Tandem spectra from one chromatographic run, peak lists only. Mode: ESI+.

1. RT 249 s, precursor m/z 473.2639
n | Mass | I
--- | --- | ---
1 | 209.2292 | 54
2 | 248.1447 | 36
3 | 325.2447 | 31
4 | 347.3907 | 28
5 | 358.2114 | 37
6 | 370.2255 | 34
7 | 413.1929 | 40
8 | 415.1386 | 74
9 | 431.1708 | 31
10 | 441.3367 | 36
11 | 446.1085 | 44
12 | 455.1461 | 100
13 | 456.1738 | 85
14 | 466.0971 | 30

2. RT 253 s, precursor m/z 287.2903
n | Mass | I
--- | --- | ---
1 | 104.0306 | 11
2 | 128.1288 | 11
3 | 129.0919 | 2
4 | 147.0443 | 100
5 | 148.0592 | 3
6 | 176.8513 | 3
7 | 183.1166 | 2
8 | 269.3068 | 17
9 | 270.2875 | 2

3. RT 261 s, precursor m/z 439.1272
n | Mass | I
--- | --- | ---
1 | 164.9994 | 2
2 | 179.0172 | 2
3 | 195.0364 | 51
4 | 283.2239 | 7
5 | 313.1569 | 100
6 | 383.0801 | 33
7 | 439.1210 | 26

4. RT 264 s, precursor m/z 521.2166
n | Mass | I
--- | --- | ---
1 | 313.2099 | 22
2 | 314.1305 | 18
3 | 357.1005 | 23
4 | 392.0390 | 100
5 | 413.8846 | 29
6 | 414.7572 | 33
7 | 421.6666 | 16
8 | 451.0460 | 19
9 | 461.2053 | 39
10 | 478.0682 | 18
11 | 490.5380 | 16
12 | 502.6732 | 62
13 | 503.3301 | 86
14 | 504.2811 | 64

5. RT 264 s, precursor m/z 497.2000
n | Mass | I
--- | --- | ---
1 | 181.0261 | 21
2 | 195.0417 | 45
3 | 196.0450 | 22
4 | 197.0461 | 17
5 | 313.1199 | 15
6 | 314.1234 | 25
7 | 315.1256 | 22
8 | 369.1828 | 18
9 | 370.1856 | 38
10 | 371.1881 | 57
11 | 439.1288 | 10
12 | 440.1318 | 61
13 | 441.1332 | 100
14 | 497.1965 | 82

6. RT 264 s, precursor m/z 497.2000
n | Mass | I
--- | --- | ---
1 | 194.9603 | 3
2 | 369.1505 | 3
3 | 370.1660 | 11
4 | 371.1452 | 7
5 | 439.1353 | 22
6 | 440.1130 | 100
7 | 441.0549 | 80

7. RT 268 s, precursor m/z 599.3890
n | Mass | I
--- | --- | ---
1 | 158.9096 | 6
2 | 166.1037 | 5
3 | 184.0765 | 51
4 | 202.0361 | 5
5 | 216.0100 | 81
6 | 298.1296 | 100
7 | 302.1432 | 34
8 | 385.1881 | 47
9 | 416.1366 | 18
10 | 459.2406 | 9
11 | 467.2371 | 46
12 | 499.2708 | 81
13 | 517.1752 | 8
14 | 539.1213 | 7

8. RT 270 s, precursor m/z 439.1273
n | Mass | I
--- | --- | ---
1 | 164.9815 | 4
2 | 195.0038 | 90
3 | 245.1227 | 2
4 | 283.0933 | 7
5 | 313.1177 | 100
6 | 383.0363 | 43

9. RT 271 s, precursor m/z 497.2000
n | Mass | I
--- | --- | ---
1 | 181.0262 | 21
2 | 195.0418 | 52
3 | 196.0451 | 26
4 | 197.0462 | 20
5 | 313.1202 | 15
6 | 314.1235 | 24
7 | 315.1255 | 20
8 | 369.1825 | 17
9 | 370.1860 | 38
10 | 371.1884 | 51
11 | 439.1290 | 10
12 | 440.1319 | 59
13 | 441.1335 | 100
14 | 497.1968 | 85

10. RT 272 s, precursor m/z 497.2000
n | Mass | I
--- | --- | ---
1 | 194.9530 | 3
2 | 369.1580 | 3
3 | 370.1457 | 11
4 | 371.1313 | 8
5 | 439.1635 | 22
6 | 440.0776 | 99
7 | 441.0382 | 100

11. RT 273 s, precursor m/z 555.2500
n | Mass | I
--- | --- | ---
1 | 255.1074 | 11
2 | 429.1752 | 9
3 | 495.1321 | 18
4 | 496.1219 | 78
5 | 497.1083 | 100
6 | 527.1023 | 5
7 | 537.2412 | 6

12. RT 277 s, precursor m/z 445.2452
n | Mass | I
--- | --- | ---
1 | 239.1384 | 23
2 | 313.3132 | 17
3 | 382.3575 | 17
4 | 384.8838 | 26
5 | 389.3736 | 12
6 | 399.4018 | 14
7 | 404.1521 | 21
8 | 409.4229 | 11
9 | 410.1684 | 10
10 | 427.1207 | 38
11 | 427.9636 | 26
12 | 429.2669 | 100
13 | 430.1530 | 11
14 | 436.8923 | 23

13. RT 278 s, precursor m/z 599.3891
n | Mass | I
--- | --- | ---
1 | 166.0526 | 4
2 | 184.0871 | 54
3 | 216.0782 | 20
4 | 298.1605 | 100
5 | 302.2722 | 6
6 | 385.2314 | 21
7 | 459.3185 | 4
8 | 467.2875 | 12
9 | 499.2398 | 36
10 | 517.2049 | 9
11 | 539.0704 | 29

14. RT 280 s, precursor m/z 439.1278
n | Mass | I
--- | --- | ---
1 | 112.9997 | 2
2 | 165.0312 | 13
3 | 189.0312 | 6
4 | 195.0417 | 100
5 | 245.0939 | 6
6 | 313.1199 | 16
7 | 383.0651 | 4
8 | 439.1283 | 37

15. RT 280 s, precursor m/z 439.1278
n | Mass | I
--- | --- | ---
1 | 164.9827 | 4
2 | 194.9980 | 100
3 | 245.1526 | 2
4 | 259.1068 | 2
5 | 313.2254 | 25
6 | 383.0656 | 35

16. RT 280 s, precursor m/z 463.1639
n | Mass | I
--- | --- | ---
1 | 189.1122 | 3
2 | 245.0106 | 2
3 | 253.0935 | 3
4 | 275.0183 | 15
5 | 351.0712 | 8
6 | 406.0756 | 3
7 | 407.0999 | 100

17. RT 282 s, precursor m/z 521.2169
n | Mass | I
--- | --- | ---
1 | 265.1583 | 19
2 | 303.1258 | 18
3 | 423.1016 | 100
4 | 427.1472 | 26
5 | 453.1535 | 20
6 | 461.0994 | 45
7 | 462.0768 | 25
8 | 463.1621 | 18
9 | 485.2161 | 34
10 | 489.2064 | 27
11 | 502.6715 | 49
12 | 503.4321 | 81
13 | 504.3546 | 69
14 | 521.2137 | 91

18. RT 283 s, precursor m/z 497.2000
n | Mass | I
--- | --- | ---
1 | 165.0311 | 12
2 | 166.0342 | 5
3 | 195.0417 | 100
4 | 196.0450 | 53
5 | 197.0462 | 44
6 | 245.0934 | 6
7 | 246.0975 | 5
8 | 370.1858 | 6
9 | 371.1885 | 10
10 | 385.0699 | 5
11 | 439.1282 | 5
12 | 440.1317 | 37
13 | 441.1331 | 94
14 | 497.1965 | 49

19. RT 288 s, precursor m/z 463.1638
n | Mass | I
--- | --- | ---
1 | 188.9586 | 4
2 | 244.9397 | 3
3 | 253.0875 | 4
4 | 274.9785 | 21
5 | 350.9937 | 15
6 | 407.0468 | 100
7 | 408.1529 | 2
8 | 454.8355 | 5

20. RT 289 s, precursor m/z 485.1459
n | Mass | I
--- | --- | ---
1 | 302.1751 | 8
2 | 344.3534 | 4
3 | 385.2216 | 4
4 | 386.8748 | 6
5 | 424.9811 | 18
6 | 427.3374 | 6
7 | 439.3189 | 4
8 | 448.8248 | 4
9 | 452.2846 | 5
10 | 453.2074 | 6
11 | 466.4479 | 16
12 | 467.2980 | 36
13 | 468.3215 | 14
14 | 476.7860 | 100

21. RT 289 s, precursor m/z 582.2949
n | Mass | I
--- | --- | ---
1 | 121.9197 | 18
2 | 124.9398 | 21
3 | 216.0392 | 18
4 | 235.8350 | 23
5 | 334.7905 | 23
6 | 348.0211 | 19
7 | 369.8598 | 21
8 | 379.7484 | 19
9 | 395.0071 | 20
10 | 439.1259 | 53
11 | 466.8817 | 19
12 | 480.7266 | 24
13 | 495.1909 | 100
14 | 520.8898 | 20

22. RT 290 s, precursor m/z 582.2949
n | Mass | I
--- | --- | ---
1 | 464.3343 | 2
2 | 467.6606 | 3
3 | 495.1173 | 100
4 | 496.4120 | 2
5 | 497.1766 | 3
6 | 522.5402 | 4
7 | 523.1808 | 4
8 | 545.9673 | 3
9 | 547.2817 | 3
10 | 550.2359 | 4
11 | 564.2215 | 14
12 | 565.1577 | 8
13 | 571.1290 | 5
14 | 573.2734 | 4

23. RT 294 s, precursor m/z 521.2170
n | Mass | I
--- | --- | ---
1 | 401.1823 | 27
2 | 423.1324 | 100
3 | 451.3288 | 7
4 | 461.1661 | 16
5 | 462.3466 | 10
6 | 463.1739 | 14
7 | 476.9506 | 6
8 | 485.2566 | 10
9 | 489.3539 | 6
10 | 502.6942 | 28
11 | 503.4356 | 28
12 | 504.2414 | 38
13 | 512.9414 | 6
14 | 521.2130 | 20

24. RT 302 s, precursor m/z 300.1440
n | Mass | I
--- | --- | ---
1 | 90.1010 | 10
2 | 168.0260 | 6
3 | 176.1124 | 9
4 | 196.1639 | 3
5 | 212.0406 | 6
6 | 240.0840 | 3
7 | 244.1883 | 30
8 | 254.2067 | 6
9 | 258.2554 | 3
10 | 264.3184 | 7
11 | 266.2199 | 7
12 | 282.2681 | 37
13 | 283.2230 | 27
14 | 300.1409 | 100

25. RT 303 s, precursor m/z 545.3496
n | Mass | I
--- | --- | ---
1 | 184.0286 | 17
2 | 357.1772 | 19
3 | 447.1374 | 27
4 | 457.1069 | 23
5 | 460.3304 | 16
6 | 485.0143 | 100
7 | 486.1143 | 23
8 | 486.9931 | 22
9 | 489.1508 | 22
10 | 513.2026 | 20
11 | 526.7649 | 23
12 | 527.4553 | 94
13 | 528.2979 | 25
14 | 536.4870 | 17

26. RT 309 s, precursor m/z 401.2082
n | Mass | I
--- | --- | ---
1 | 188.9776 | 39
2 | 244.9896 | 100
3 | 265.0000 | 17
4 | 271.1288 | 13
5 | 301.0857 | 20
6 | 327.1042 | 10
7 | 343.1069 | 12
8 | 344.1463 | 28
9 | 345.0488 | 95
10 | 365.2729 | 21
11 | 369.2036 | 14
12 | 373.2186 | 16
13 | 383.1973 | 78
14 | 384.1505 | 12

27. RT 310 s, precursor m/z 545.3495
n | Mass | I
--- | --- | ---
1 | 244.9548 | 48
2 | 277.0522 | 6
3 | 351.2091 | 6
4 | 357.2370 | 7
5 | 409.0770 | 11
6 | 415.1956 | 8
7 | 419.1359 | 100
8 | 485.0961 | 34
9 | 487.4962 | 19
10 | 489.0010 | 26
11 | 510.2874 | 6
12 | 513.0303 | 8
13 | 527.3191 | 30
14 | 528.2010 | 10

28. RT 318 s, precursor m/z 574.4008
n | Mass | I
--- | --- | ---
1 | 184.1225 | 45
2 | 444.2729 | 16
3 | 487.3004 | 15
4 | 489.3101 | 26
5 | 515.2759 | 13
6 | 516.2786 | 11
7 | 538.3386 | 19
8 | 539.2715 | 16
9 | 542.4428 | 14
10 | 555.1972 | 11
11 | 556.3832 | 100
12 | 557.2067 | 62
13 | 565.1625 | 24
14 | 565.8730 | 18

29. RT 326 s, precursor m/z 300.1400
n | Mass | I
--- | --- | ---
1 | 114.0039 | 11
2 | 145.9962 | 21
3 | 168.0439 | 14
4 | 168.9181 | 16
5 | 226.2021 | 19
6 | 240.1867 | 50
7 | 241.1864 | 16
8 | 244.1549 | 15
9 | 259.0999 | 9
10 | 264.1783 | 14
11 | 265.2108 | 21
12 | 268.2099 | 21
13 | 282.1128 | 35
14 | 283.0908 | 100

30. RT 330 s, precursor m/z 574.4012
n | Mass | I
--- | --- | ---
1 | 183.7955 | 21
2 | 425.3088 | 26
3 | 487.3063 | 26
4 | 488.2151 | 16
5 | 489.2079 | 18
6 | 490.1302 | 20
7 | 520.2510 | 19
8 | 538.2659 | 21
9 | 539.4216 | 24
10 | 542.3840 | 30
11 | 555.5959 | 45
12 | 556.4722 | 100
13 | 557.3521 | 94
14 | 565.0597 | 27

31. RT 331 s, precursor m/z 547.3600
n | Mass | I
--- | --- | ---
1 | 133.0866 | 14
2 | 152.1507 | 13
3 | 167.0949 | 11
4 | 184.0733 | 27
5 | 191.8530 | 11
6 | 267.9321 | 11
7 | 284.8693 | 100
8 | 306.8511 | 66
9 | 368.7967 | 16
10 | 386.8193 | 46
11 | 420.1221 | 11
12 | 457.4763 | 11
13 | 466.7863 | 14
14 | 547.3585 | 24

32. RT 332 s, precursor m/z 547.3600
n | Mass | I
--- | --- | ---
1 | 247.0458 | 12
2 | 411.0666 | 28
3 | 448.9455 | 27
4 | 462.0183 | 15
5 | 473.2708 | 17
6 | 487.2028 | 85
7 | 488.2984 | 20
8 | 489.3662 | 17
9 | 502.8301 | 15
10 | 512.1584 | 15
11 | 529.1850 | 69
12 | 530.3178 | 100
13 | 538.2488 | 18
14 | 538.8655 | 13

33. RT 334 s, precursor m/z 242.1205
n | Mass | I
--- | --- | ---
1 | 112.1161 | 14
2 | 124.1470 | 13
3 | 135.1466 | 9
4 | 141.9784 | 7
5 | 165.1313 | 8
6 | 167.1254 | 7
7 | 169.1404 | 8
8 | 182.0877 | 40
9 | 184.1964 | 15
10 | 198.0728 | 8
11 | 205.1134 | 9
12 | 206.2301 | 14
13 | 224.1588 | 100
14 | 225.1667 | 68

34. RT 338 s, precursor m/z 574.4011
n | Mass | I
--- | --- | ---
1 | 267.8748 | 20
2 | 445.4868 | 30
3 | 460.4883 | 19
4 | 487.1891 | 48
5 | 488.4390 | 30
6 | 510.8566 | 31
7 | 513.5116 | 19
8 | 514.2436 | 24
9 | 516.4625 | 18
10 | 539.4166 | 26
11 | 541.6682 | 17
12 | 556.2962 | 33
13 | 557.2863 | 100
14 | 565.3575 | 24

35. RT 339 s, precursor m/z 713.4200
n | Mass | I
--- | --- | ---
1 | 158.9107 | 4
2 | 166.0794 | 2
3 | 216.0147 | 81
4 | 242.1042 | 3
5 | 298.0871 | 63
6 | 416.1173 | 10
7 | 459.1569 | 3
8 | 499.1651 | 100
9 | 538.2787 | 6
10 | 581.2800 | 40

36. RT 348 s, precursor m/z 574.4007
n | Mass | I
--- | --- | ---
1 | 277.3418 | 10
2 | 337.2615 | 14
3 | 477.1881 | 13
4 | 487.7959 | 22
5 | 488.5387 | 32
6 | 511.2228 | 16
7 | 514.2938 | 14
8 | 515.1224 | 10
9 | 520.4813 | 50
10 | 539.3848 | 12
11 | 540.7838 | 12
12 | 555.3778 | 21
13 | 556.3809 | 80
14 | 557.4178 | 100

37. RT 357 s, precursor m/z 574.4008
n | Mass | I
--- | --- | ---
1 | 335.1210 | 16
2 | 349.2480 | 15
3 | 392.2927 | 17
4 | 431.2200 | 20
5 | 487.4471 | 100
6 | 488.3065 | 63
7 | 514.4340 | 20
8 | 516.4097 | 19
9 | 517.0900 | 24
10 | 521.8503 | 20
11 | 524.5406 | 19
12 | 556.4452 | 32
13 | 557.3004 | 26
14 | 574.3950 | 51

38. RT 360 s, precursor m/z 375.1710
n | Mass | I
--- | --- | ---
1 | 263.0467 | 46
2 | 319.1091 | 100
3 | 375.1720 | 61

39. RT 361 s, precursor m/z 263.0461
n | Mass | I
--- | --- | ---
1 | 113.0629 | 8
2 | 121.0600 | 6
3 | 132.1216 | 4
4 | 137.0516 | 7
5 | 147.1664 | 7
6 | 149.1340 | 7
7 | 151.1371 | 4
8 | 161.0453 | 6
9 | 163.0895 | 8
10 | 164.9561 | 13
11 | 175.1193 | 9
12 | 205.1461 | 6
13 | 244.0576 | 4
14 | 245.1268 | 100

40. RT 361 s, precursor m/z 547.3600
n | Mass | I
--- | --- | ---
1 | 431.2224 | 6
2 | 449.1549 | 6
3 | 463.3224 | 11
4 | 486.3369 | 6
5 | 487.2269 | 98
6 | 488.2718 | 23
7 | 491.3043 | 9
8 | 503.7179 | 7
9 | 504.5132 | 6
10 | 509.9218 | 7
11 | 529.3485 | 21
12 | 530.3382 | 73
13 | 538.5527 | 100
14 | 539.5883 | 5

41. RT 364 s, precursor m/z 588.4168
n | Mass | I
--- | --- | ---
1 | 343.2461 | 15
2 | 346.3609 | 42
3 | 427.1440 | 17
4 | 457.5128 | 18
5 | 501.4016 | 17
6 | 502.9957 | 24
7 | 510.3631 | 100
8 | 525.4975 | 26
9 | 527.5922 | 16
10 | 528.4330 | 78
11 | 552.7258 | 18
12 | 570.2988 | 58
13 | 571.3101 | 87
14 | 579.2982 | 39

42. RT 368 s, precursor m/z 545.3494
n | Mass | I
--- | --- | ---
1 | 325.0516 | 16
2 | 357.1182 | 21
3 | 358.2890 | 20
4 | 416.8006 | 18
5 | 460.1041 | 33
6 | 468.4978 | 26
7 | 485.1067 | 100
8 | 486.1205 | 17
9 | 487.0145 | 17
10 | 489.3173 | 19
11 | 527.3865 | 39
12 | 528.2953 | 20
13 | 537.2209 | 40
14 | 538.1655 | 19

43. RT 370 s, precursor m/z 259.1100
n | Mass | I
--- | --- | ---
1 | 203.0467 | 100
2 | 259.1098 | 59

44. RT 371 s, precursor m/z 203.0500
n | Mass | I
--- | --- | ---
1 | 119.1228 | 13
2 | 129.1280 | 16
3 | 133.0040 | 51
4 | 143.0675 | 100
5 | 145.1215 | 13
6 | 157.1570 | 18
7 | 161.1228 | 56
8 | 162.1393 | 19
9 | 169.1101 | 16
10 | 175.2147 | 43
11 | 185.1606 | 33
12 | 185.8824 | 45
13 | 193.9758 | 14
14 | 200.1959 | 9

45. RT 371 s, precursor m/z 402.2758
n | Mass | I
--- | --- | ---
1 | 103.9434 | 63
2 | 120.0823 | 61
3 | 158.8150 | 70
4 | 318.9178 | 68
5 | 322.8183 | 100
6 | 327.9799 | 76
7 | 361.2206 | 64

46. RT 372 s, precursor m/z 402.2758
n | Mass | I
--- | --- | ---
1 | 88.0398 | 29
2 | 239.2375 | 10
3 | 271.1642 | 8
4 | 283.3270 | 9
5 | 316.8482 | 8
6 | 338.9689 | 9
7 | 342.2569 | 12
8 | 343.0680 | 8
9 | 366.3739 | 18
10 | 367.2457 | 16
11 | 370.1561 | 8
12 | 374.3933 | 8
13 | 384.2397 | 40
14 | 385.1402 | 100

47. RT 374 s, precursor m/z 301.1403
n | Mass | I
--- | --- | ---
1 | 240.2322 | 12
2 | 245.0780 | 1
3 | 301.1425 | 100

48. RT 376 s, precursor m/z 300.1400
n | Mass | I
--- | --- | ---
1 | 97.1010 | 7
2 | 135.0614 | 11
3 | 143.0413 | 7
4 | 167.9894 | 7
5 | 200.1139 | 16
6 | 212.1155 | 15
7 | 241.1956 | 6
8 | 254.2853 | 15
9 | 255.2905 | 25
10 | 258.2064 | 12
11 | 259.0180 | 7
12 | 264.3182 | 53
13 | 282.2659 | 80
14 | 283.1987 | 100

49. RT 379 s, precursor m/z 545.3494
n | Mass | I
--- | --- | ---
1 | 355.2869 | 13
2 | 385.2034 | 18
3 | 415.2416 | 13
4 | 451.1195 | 13
5 | 459.5455 | 12
6 | 471.2184 | 12
7 | 485.0539 | 46
8 | 487.1517 | 39
9 | 489.1525 | 12
10 | 501.2547 | 14
11 | 526.5233 | 21
12 | 527.3101 | 100
13 | 528.3054 | 45
14 | 537.2307 | 31

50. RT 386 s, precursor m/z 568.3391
n | Mass | I
--- | --- | ---
1 | 184.0191 | 99
2 | 466.2690 | 7
3 | 467.3874 | 6
4 | 508.2880 | 3
5 | 509.2465 | 3
6 | 510.3401 | 3
7 | 549.2615 | 2
8 | 550.3564 | 100
9 | 551.4007 | 12
10 | 559.6088 | 2

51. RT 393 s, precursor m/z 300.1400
n | Mass | I
--- | --- | ---
1 | 165.1768 | 14
2 | 168.1853 | 15
3 | 205.1718 | 16
4 | 212.0993 | 12
5 | 224.2191 | 12
6 | 238.1656 | 23
7 | 240.1355 | 13
8 | 240.9578 | 10
9 | 255.2891 | 21
10 | 258.1800 | 17
11 | 265.1183 | 29
12 | 282.1736 | 69
13 | 283.2090 | 100
14 | 284.2450 | 12

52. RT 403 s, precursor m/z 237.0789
n | Mass | I
--- | --- | ---
1 | 104.0493 | 90
2 | 105.0113 | 8
3 | 109.1109 | 8
4 | 123.1154 | 12
5 | 137.1009 | 6
6 | 159.0875 | 7
7 | 163.0948 | 11
8 | 171.0804 | 17
9 | 177.2241 | 16
10 | 179.1955 | 24
11 | 191.1558 | 13
12 | 201.1489 | 14
13 | 209.1899 | 14
14 | 219.2512 | 100

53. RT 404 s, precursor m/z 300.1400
n | Mass | I
--- | --- | ---
1 | 114.1003 | 15
2 | 125.0567 | 11
3 | 153.9555 | 11
4 | 154.9805 | 10
5 | 168.0678 | 14
6 | 172.1415 | 10
7 | 198.9322 | 16
8 | 226.2046 | 21
9 | 240.1314 | 28
10 | 244.1838 | 11
11 | 254.1086 | 33
12 | 257.2788 | 16
13 | 282.1547 | 100
14 | 283.2851 | 84

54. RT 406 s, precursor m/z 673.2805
n | Mass | I
--- | --- | ---
1 | 198.9922 | 6
2 | 331.0856 | 17
3 | 387.1485 | 19
4 | 474.3553 | 4
5 | 505.0939 | 23
6 | 549.3870 | 12
7 | 561.1559 | 100
8 | 617.2188 | 70
9 | 673.2815 | 15

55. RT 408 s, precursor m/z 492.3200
n | Mass | I
--- | --- | ---
1 | 133.0859 | 10
2 | 142.9479 | 2
3 | 176.1229 | 1
4 | 177.1124 | 4
5 | 208.1150 | 1
6 | 252.1401 | 2
7 | 253.1395 | 3
8 | 314.2396 | 2
9 | 322.8174 | 3
10 | 372.1645 | 6
11 | 390.8013 | 2
12 | 462.1653 | 2
13 | 474.1974 | 6
14 | 492.3233 | 100

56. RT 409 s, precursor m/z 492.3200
n | Mass | I
--- | --- | ---
1 | 357.2211 | 2
2 | 392.6834 | 35
3 | 393.3273 | 7
4 | 404.2919 | 3
5 | 432.1578 | 3
6 | 434.2409 | 2
7 | 436.2505 | 4
8 | 456.0991 | 2
9 | 460.3326 | 5
10 | 474.2475 | 19
11 | 475.2554 | 24
12 | 483.8536 | 100

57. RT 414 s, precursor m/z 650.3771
n | Mass | I
--- | --- | ---
1 | 103.0207 | 8
2 | 117.0729 | 3
3 | 121.0315 | 2
4 | 133.0859 | 5
5 | 145.0679 | 18
6 | 147.0471 | 100
7 | 161.0990 | 2
8 | 189.0942 | 11
9 | 191.0734 | 25
10 | 221.0843 | 13
11 | 235.0995 | 4
12 | 239.0948 | 3

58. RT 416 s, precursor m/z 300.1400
n | Mass | I
--- | --- | ---
1 | 130.1465 | 10
2 | 137.0091 | 11
3 | 163.0779 | 10
4 | 164.9640 | 12
5 | 168.1945 | 17
6 | 199.2430 | 12
7 | 212.1721 | 12
8 | 236.2057 | 22
9 | 240.1758 | 19
10 | 241.1334 | 9
11 | 242.2612 | 20
12 | 264.0872 | 12
13 | 282.3246 | 33
14 | 283.2274 | 100

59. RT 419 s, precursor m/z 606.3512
n | Mass | I
--- | --- | ---
1 | 103.0207 | 7
2 | 117.0729 | 4
3 | 133.0859 | 4
4 | 145.0680 | 22
5 | 147.0471 | 100
6 | 161.0992 | 3
7 | 189.0942 | 14
8 | 191.0735 | 24
9 | 221.0842 | 11
10 | 235.0996 | 3
11 | 239.0950 | 3

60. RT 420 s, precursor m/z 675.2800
n | Mass | I
--- | --- | ---
1 | 133.0852 | 2
2 | 200.9895 | 2
3 | 333.0835 | 6
4 | 389.1456 | 13
5 | 507.0940 | 12
6 | 562.1605 | 5
7 | 563.1544 | 80
8 | 593.3399 | 6
9 | 618.2255 | 4
10 | 619.2173 | 100
11 | 675.2733 | 34

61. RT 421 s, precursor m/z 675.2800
n | Mass | I
--- | --- | ---
1 | 563.0860 | 10
2 | 568.9493 | 11
3 | 615.2463 | 2
4 | 618.3373 | 5
5 | 619.2109 | 100
6 | 657.4266 | 5

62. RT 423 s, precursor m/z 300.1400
n | Mass | I
--- | --- | ---
1 | 155.9854 | 5
2 | 185.0457 | 13
3 | 189.1065 | 6
4 | 190.1832 | 7
5 | 210.0718 | 13
6 | 228.2099 | 100
7 | 240.1912 | 55
8 | 240.9395 | 9
9 | 242.0805 | 20
10 | 244.9948 | 12
11 | 255.3169 | 12
12 | 271.2260 | 18
13 | 282.1583 | 43
14 | 283.1494 | 58

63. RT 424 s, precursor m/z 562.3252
n | Mass | I
--- | --- | ---
1 | 103.0207 | 8
2 | 117.0729 | 5
3 | 133.0858 | 3
4 | 145.0680 | 44
5 | 147.0471 | 100
6 | 161.0991 | 4
7 | 189.0941 | 29
8 | 191.0734 | 16
9 | 221.0842 | 10
10 | 233.1200 | 3
11 | 235.0997 | 4
12 | 239.0952 | 2

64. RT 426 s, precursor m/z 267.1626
n | Mass | I
--- | --- | ---
1 | 97.0410 | 12
2 | 109.0242 | 10
3 | 122.9853 | 23
4 | 136.9854 | 10
5 | 169.0343 | 26
6 | 176.0936 | 12
7 | 179.1275 | 11
8 | 193.0541 | 12
9 | 203.1176 | 11
10 | 207.1557 | 12
11 | 209.2485 | 9
12 | 211.0595 | 22
13 | 231.2744 | 18
14 | 249.2407 | 100

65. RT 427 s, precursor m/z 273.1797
n | Mass | I
--- | --- | ---
1 | 147.1096 | 18
2 | 163.0361 | 7
3 | 166.9481 | 17
4 | 173.1616 | 10
5 | 177.1443 | 10
6 | 203.1472 | 12
7 | 213.0834 | 19
8 | 217.1478 | 10
9 | 227.2077 | 11
10 | 231.2293 | 13
11 | 241.1996 | 7
12 | 245.2632 | 10
13 | 255.2142 | 100
14 | 256.1439 | 11

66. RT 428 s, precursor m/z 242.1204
n | Mass | I
--- | --- | ---
1 | 106.0997 | 8
2 | 111.1444 | 7
3 | 123.0879 | 9
4 | 154.1931 | 9
5 | 156.0304 | 13
6 | 168.1632 | 7
7 | 182.0993 | 59
8 | 183.2056 | 17
9 | 196.1981 | 32
10 | 197.1486 | 18
11 | 206.1528 | 8
12 | 212.0924 | 8
13 | 224.0296 | 100
14 | 225.1428 | 88

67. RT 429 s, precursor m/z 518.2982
n | Mass | I
--- | --- | ---
1 | 103.0206 | 9
2 | 117.0730 | 8
3 | 145.0679 | 100
4 | 146.9817 | 15
5 | 147.0471 | 62
6 | 161.0988 | 6
7 | 189.0941 | 40
8 | 191.0733 | 23
9 | 221.0842 | 10
10 | 233.1202 | 13
11 | 313.2734 | 11
12 | 321.1722 | 5
13 | 357.1460 | 4
14 | 459.2479 | 16

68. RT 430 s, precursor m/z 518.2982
n | Mass | I
--- | --- | ---
1 | 265.0610 | 3
2 | 309.1268 | 3
3 | 321.1617 | 100
4 | 353.1690 | 3
5 | 411.2508 | 2
6 | 459.2267 | 12
7 | 483.1174 | 58
8 | 500.4844 | 6
9 | 501.2305 | 14

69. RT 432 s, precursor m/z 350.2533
n | Mass | I
--- | --- | ---
1 | 115.0936 | 14
2 | 117.0729 | 4
3 | 133.1042 | 8
4 | 135.0836 | 4
5 | 143.0886 | 15
6 | 144.1203 | 2
7 | 171.1199 | 100
8 | 218.1570 | 8
9 | 350.2536 | 8

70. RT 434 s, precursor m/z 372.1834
n | Mass | I
--- | --- | ---
1 | 255.2659 | 18
2 | 260.1483 | 14
3 | 283.1740 | 16
4 | 301.2499 | 18
5 | 312.1880 | 13
6 | 313.1820 | 20
7 | 314.2312 | 23
8 | 326.2772 | 15
9 | 329.9836 | 24
10 | 337.2543 | 16
11 | 353.2628 | 34
12 | 354.1440 | 100
13 | 355.1124 | 85
14 | 356.8429 | 14

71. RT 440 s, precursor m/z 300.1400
n | Mass | I
--- | --- | ---
1 | 101.0211 | 7
2 | 155.0780 | 7
3 | 168.1693 | 8
4 | 199.8820 | 11
5 | 222.1227 | 7
6 | 240.2674 | 13
7 | 254.0319 | 24
8 | 255.2051 | 33
9 | 256.0957 | 9
10 | 265.1448 | 14
11 | 269.1085 | 7
12 | 272.2130 | 9
13 | 282.1418 | 51
14 | 283.0887 | 100

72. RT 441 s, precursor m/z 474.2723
n | Mass | I
--- | --- | ---
1 | 276.3292 | 7
2 | 277.1187 | 100
3 | 338.8727 | 5
4 | 357.0526 | 4
5 | 367.0499 | 49
6 | 414.1910 | 5
7 | 416.2791 | 4
8 | 417.1812 | 4
9 | 438.3880 | 5
10 | 439.1809 | 27
11 | 442.3557 | 6
12 | 455.3336 | 12
13 | 456.3463 | 53
14 | 457.1554 | 61

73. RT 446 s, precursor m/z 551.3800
n | Mass | I
--- | --- | ---
1 | 146.9818 | 98
2 | 346.3330 | 56
3 | 368.3155 | 6
4 | 492.3080 | 100
5 | 551.3812 | 21

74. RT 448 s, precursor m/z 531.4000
n | Mass | I
--- | --- | ---
1 | 104.1068 | 4
2 | 124.9998 | 2
3 | 184.0732 | 100
4 | 185.0769 | 40
5 | 186.0777 | 30
6 | 513.3958 | 4
7 | 531.3983 | 3

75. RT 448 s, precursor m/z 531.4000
n | Mass | I
--- | --- | ---
1 | 124.9139 | 2
2 | 184.0280 | 81
3 | 185.0350 | 35
4 | 186.0226 | 21
5 | 511.3800 | 4
6 | 512.3973 | 26
7 | 513.3595 | 100

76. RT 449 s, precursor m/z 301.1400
n | Mass | I
--- | --- | ---
1 | 172.9765 | 3
2 | 240.2273 | 100
3 | 241.1932 | 2
4 | 245.0750 | 5
5 | 255.2746 | 8
6 | 269.3319 | 3
7 | 283.1607 | 14
8 | 284.1924 | 5

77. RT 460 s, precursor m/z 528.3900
n | Mass | I
--- | --- | ---
1 | 183.9929 | 19
2 | 511.3081 | 100
3 | 512.0139 | 3

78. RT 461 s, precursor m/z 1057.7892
n | Mass | I
--- | --- | ---
1 | 104.1069 | 55
2 | 105.1102 | 3
3 | 124.9999 | 4
4 | 184.0734 | 100
5 | 185.0769 | 5
6 | 258.1104 | 3
7 | 346.3335 | 3
8 | 511.3893 | 17
9 | 512.3926 | 6
10 | 529.3997 | 91
11 | 530.4026 | 28
12 | 531.4058 | 4

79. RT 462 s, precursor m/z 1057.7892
n | Mass | I
--- | --- | ---
1 | 511.3427 | 27
2 | 512.3283 | 4
3 | 528.7085 | 6
4 | 529.4039 | 100
5 | 530.2390 | 14
6 | 543.3164 | 9
7 | 632.4543 | 32
8 | 633.3719 | 5

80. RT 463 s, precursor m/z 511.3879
n | Mass | I
--- | --- | ---
1 | 125.0001 | 3
2 | 163.0159 | 6
3 | 166.0631 | 1
4 | 181.0266 | 3
5 | 184.0738 | 1
6 | 272.2971 | 1
7 | 316.3235 | 1
8 | 452.3163 | 19
9 | 453.3198 | 5
10 | 511.3892 | 100

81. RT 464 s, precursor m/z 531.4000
n | Mass | I
--- | --- | ---
1 | 104.1068 | 48
2 | 105.1101 | 15
3 | 184.0732 | 100
4 | 185.0768 | 39
5 | 186.0776 | 26
6 | 348.3394 | 2
7 | 513.3943 | 14
8 | 531.4054 | 32

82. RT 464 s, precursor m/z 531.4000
n | Mass | I
--- | --- | ---
1 | 183.9931 | 19
2 | 185.0018 | 7
3 | 185.9954 | 4
4 | 511.3456 | 4
5 | 512.3427 | 20
6 | 513.3166 | 100

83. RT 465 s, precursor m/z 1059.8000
n | Mass | I
--- | --- | ---
1 | 104.1068 | 62
2 | 105.1101 | 10
3 | 124.9998 | 3
4 | 184.0732 | 100
5 | 185.0768 | 18
6 | 186.0776 | 6
7 | 258.1098 | 3
8 | 511.3882 | 7
9 | 512.3920 | 10
10 | 513.3952 | 6
11 | 529.3992 | 36
12 | 530.4025 | 55
13 | 531.4055 | 36

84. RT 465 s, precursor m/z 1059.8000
n | Mass | I
--- | --- | ---
1 | 511.3866 | 12
2 | 512.3879 | 18
3 | 513.3923 | 9
4 | 529.3781 | 74
5 | 530.3980 | 100
6 | 531.3754 | 55
7 | 543.4335 | 5
8 | 544.4053 | 7
9 | 545.4178 | 4
10 | 632.4857 | 17
11 | 633.4996 | 30
12 | 634.4949 | 19

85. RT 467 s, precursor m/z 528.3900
n | Mass | I
--- | --- | ---
1 | 184.1213 | 21
2 | 510.4181 | 15
3 | 511.3698 | 100

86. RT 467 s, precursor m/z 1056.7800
n | Mass | I
--- | --- | ---
1 | 104.1067 | 61
2 | 124.9998 | 3
3 | 184.0731 | 100
4 | 258.1100 | 3
5 | 510.3821 | 10
6 | 511.3880 | 10
7 | 528.3924 | 51
8 | 529.3989 | 51

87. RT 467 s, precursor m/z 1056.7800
n | Mass | I
--- | --- | ---
1 | 510.3508 | 16
2 | 511.3862 | 16
3 | 528.3601 | 100
4 | 529.3547 | 95
5 | 542.3788 | 6
6 | 543.3460 | 8
7 | 631.4791 | 28
8 | 632.4576 | 26
9 | 997.7245 | 3

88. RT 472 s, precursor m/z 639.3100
n | Mass | I
--- | --- | ---
1 | 337.0236 | 2
2 | 338.0269 | 3
3 | 339.0268 | 2
4 | 393.0863 | 5
5 | 394.0893 | 8
6 | 395.0911 | 7
7 | 470.1200 | 2
8 | 471.1212 | 3
9 | 525.1810 | 2
10 | 526.1837 | 13
11 | 527.1859 | 30
12 | 582.2456 | 22
13 | 583.2483 | 100
14 | 639.3113 | 15

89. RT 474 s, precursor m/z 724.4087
n | Mass | I
--- | --- | ---
1 | 262.0324 | 20
2 | 275.1373 | 9
3 | 564.2429 | 9
4 | 598.6701 | 11
5 | 637.2573 | 100
6 | 638.2956 | 74
7 | 639.2668 | 20
8 | 640.3214 | 11
9 | 659.2745 | 21
10 | 660.3039 | 24
11 | 688.2565 | 11
12 | 705.5408 | 8
13 | 706.5333 | 20
14 | 707.3279 | 12

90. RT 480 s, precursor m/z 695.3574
n | Mass | I
--- | --- | ---
1 | 481.5345 | 28
2 | 497.3485 | 51
3 | 563.5651 | 26
4 | 607.3961 | 72
5 | 631.3066 | 28
6 | 632.2993 | 32
7 | 634.1393 | 65
8 | 647.3629 | 46
9 | 653.3241 | 49
10 | 655.5409 | 25
11 | 656.9644 | 100
12 | 660.2241 | 50
13 | 662.5722 | 33
14 | 686.9535 | 86

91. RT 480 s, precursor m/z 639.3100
n | Mass | I
--- | --- | ---
1 | 337.0233 | 3
2 | 338.0273 | 3
3 | 339.0278 | 2
4 | 393.0864 | 4
5 | 394.0894 | 8
6 | 395.0914 | 6
7 | 471.1229 | 3
8 | 526.1833 | 13
9 | 527.1859 | 29
10 | 582.2457 | 21
11 | 583.2482 | 100
12 | 639.3114 | 16

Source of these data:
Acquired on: LTQ Velos ETD
Study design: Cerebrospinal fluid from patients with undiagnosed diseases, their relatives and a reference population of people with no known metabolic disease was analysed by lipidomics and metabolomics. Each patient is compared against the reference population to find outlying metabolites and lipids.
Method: LC-MS/MS lipidomics, positive mode
Run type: pooled QC
Data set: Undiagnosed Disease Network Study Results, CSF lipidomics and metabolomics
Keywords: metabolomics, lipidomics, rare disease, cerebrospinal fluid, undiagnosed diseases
